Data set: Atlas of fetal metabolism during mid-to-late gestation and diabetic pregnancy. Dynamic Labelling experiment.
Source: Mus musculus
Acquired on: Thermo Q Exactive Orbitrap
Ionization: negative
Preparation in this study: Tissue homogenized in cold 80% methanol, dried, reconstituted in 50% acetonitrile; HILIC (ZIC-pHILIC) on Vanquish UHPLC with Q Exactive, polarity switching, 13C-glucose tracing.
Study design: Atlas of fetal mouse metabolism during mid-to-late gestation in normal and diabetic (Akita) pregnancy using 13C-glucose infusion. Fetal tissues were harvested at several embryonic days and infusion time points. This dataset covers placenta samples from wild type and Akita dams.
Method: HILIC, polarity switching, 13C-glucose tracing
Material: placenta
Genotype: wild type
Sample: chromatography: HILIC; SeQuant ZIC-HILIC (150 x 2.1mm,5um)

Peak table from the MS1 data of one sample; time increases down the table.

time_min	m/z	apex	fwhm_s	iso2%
3.73	166.0261	1.6e4	19	-
3.73	123.0437	1.1e4	26	-
3.73	94.9824	1.0e4	16	-
3.78	79.9555	1.1e5	52	-
3.78	135.0437	6.9e4	32	-
3.78	259.9199	3.9e4	142	-
3.78	166.0225	3.2e4	26	-
3.78	167.0161	2.9e4	16	-
3.78	210.0431	2.5e4	42	-
3.78	106.9794	2.2e4	26	-
3.78	276.1013	1.9e4	35	-
3.78	122.0233	1.2e4	100	-
3.78	144.1015	1.2e4	35	-
3.78	344.1454	1.1e4	35	-
3.78	242.1751	1.1e4	32	-
3.84	224.0221	1.4e5	32	-
3.84	246.0562	8.7e4	48	-
3.84	185.0555	5.9e4	48	-
3.84	190.0166	4.0e4	32	-
3.84	224.0118	3.7e4	48	-
3.84	377.1043	2.9e4	22	-
3.84	104.0420	2.8e4	45	-
3.84	203.0313	2.2e4	16	-
3.84	206.0810	1.6e4	42	-
3.84	330.9986	1.6e4	87	-
3.84	226.0088	1.3e4	19	-
3.84	262.1440	1.2e4	22	-
3.89	190.0708	1.1e5	52	-
3.89	410.0860	7.4e4	16	-
3.89	248.0531	3.8e4	32	-
3.89	470.0072	3.4e4	132	-
3.89	215.1277	2.8e4	42	-
3.89	124.0059	2.2e4	55	-
3.89	282.1338	1.1e4	45	-
3.94	265.0434	1.1e5	20	-
3.94	425.0119	7.8e4	26	-
3.94	454.1487	6.6e4	23	-
3.94	253.1296	6.6e4	35	-
3.94	217.0513	6.5e4	26	-
3.94	231.0434	5.0e4	45	-
3.94	164.0566	4.5e4	26	-
3.94	279.0670	4.0e4	20	-
3.94	216.0868	3.1e4	61	-
3.94	222.0290	2.1e4	16	-
3.94	424.0154	1.7e4	13	-
3.94	286.9112	1.5e4	19	-
3.94	169.0604	1.5e4	48	-
4.00	156.1015	1.6e5	39	-
4.00	132.0552	1.1e5	32	-
4.00	201.0562	9.4e4	26	-
4.00	89.0297	6.2e4	10	-
4.00	89.0344	6.0e4	29	-
4.00	200.0551	6.0e4	29	-
4.00	340.0821	5.7e4	20	-
4.00	326.1235	5.2e4	61	-
4.00	204.0628	4.4e4	19	-
4.00	305.0358	2.9e4	26	-
4.00	105.0444	2.8e4	103	-
4.00	432.1041	2.6e4	19	-
4.00	174.0546	2.4e4	23	-
4.00	135.0648	2.4e4	20	-
4.00	336.0713	2.3e4	42	-
4.00	425.1190	2.3e4	16	-
4.00	375.1582	2.2e4	16	-
4.00	89.0006	2.2e4	16	-
4.00	301.0199	2.1e4	16	-
4.00	461.1583	1.8e4	142	-
4.00	221.1172	1.5e4	42	-
4.05	408.1395	1.5e5	20	-
4.05	114.0227	5.5e4	23	-
4.05	110.0346	5.3e4	32	-
4.05	136.0501	4.9e4	23	-
4.05	196.0638	4.7e4	52	-
4.05	287.9887	4.5e4	26	-
4.05	123.0549	4.4e4	64	-
4.05	437.0665	4.2e4	13	-
4.05	150.0658	3.7e4	39	-
4.05	107.0236	3.7e4	36	-
4.05	121.0505	3.6e4	55	-
4.05	118.0396	3.3e4	77	-
4.05	348.9515	3.3e4	20	-
4.05	148.0470	3.3e4	16	-
4.05	239.0333	3.3e4	23	-
4.05	291.1990	3.2e4	48	-
4.05	300.0381	3.1e4	23	-
4.05	281.0535	3.1e4	23	-
4.05	351.1319	3.1e4	16	-
4.05	84.0077	3.0e4	83	-
4.05	233.0826	3.0e4	16	-
4.05	316.1755	2.9e4	61	-
4.05	200.0599	2.4e4	19	-
4.05	81.0444	2.3e4	39	-
4.05	201.0507	2.2e4	29	-
4.05	267.0588	2.1e4	16	-
4.05	80.0103	2.0e4	39	-
4.05	108.0202	1.9e4	167	-
4.05	337.8970	1.7e4	123	-
4.05	169.0520	1.7e4	29	-
4.05	153.0290	1.4e4	16	-
4.11	189.0562	1.9e5	20	-
